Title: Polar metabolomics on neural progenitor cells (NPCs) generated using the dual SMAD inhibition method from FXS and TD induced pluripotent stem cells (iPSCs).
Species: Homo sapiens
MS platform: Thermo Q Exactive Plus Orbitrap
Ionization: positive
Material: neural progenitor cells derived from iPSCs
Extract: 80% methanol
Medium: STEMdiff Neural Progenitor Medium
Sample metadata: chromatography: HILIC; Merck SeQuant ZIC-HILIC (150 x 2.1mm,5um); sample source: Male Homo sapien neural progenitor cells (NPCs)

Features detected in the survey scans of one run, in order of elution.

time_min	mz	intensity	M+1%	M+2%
2.03	358.222	2.0e5	-	-
2.03	344.243	1.7e5	-	-
2.03	320.131	1.6e5	-	-
2.03	81.730	1.4e5	-	-
2.03	137.096	1.4e5	-	-
2.06	411.237	4.7e5	-	-
2.06	195.138	2.9e5	-	-
2.06	395.243	2.9e5	-	-
2.06	297.170	2.4e5	-	-
2.06	84.732	2.1e5	-	-
2.06	239.128	2.0e5	-	-
2.06	314.196	1.8e5	-	-
2.06	692.559	1.8e5	-	-
2.06	267.195	1.7e5	-	-
2.08	269.138	5.8e5	-	-
2.08	288.253	5.0e5	-	-
2.08	228.196	4.7e5	-	-
2.08	384.295	4.6e5	-	-
2.08	95.086	2.7e5	-	-
2.08	316.212	2.2e5	-	-
2.08	211.133	2.0e5	-	-
2.11	718.574	6.4e5	45	-
2.11	597.364	5.8e5	-	-
2.11	177.112	5.1e5	-	-
2.11	272.185	4.8e5	-	-
2.11	163.075	4.5e5	-	-
2.11	328.233	4.0e5	-	-
2.11	81.618	3.5e5	-	-
2.11	474.306	3.3e5	-	-
2.11	839.635	2.8e5	-	-
2.11	675.543	2.5e5	-	-
2.13	77.157	7.5e5	-	-
2.13	74.711	6.9e5	-	-
2.13	511.327	6.7e5	56	-
2.13	79.603	6.6e5	-	-
2.13	82.048	6.3e5	-	-
2.13	82.105	4.5e5	-	-
2.13	331.205	4.5e5	-	-
2.13	720.589	4.4e5	-	-
2.13	123.081	3.8e5	-	-
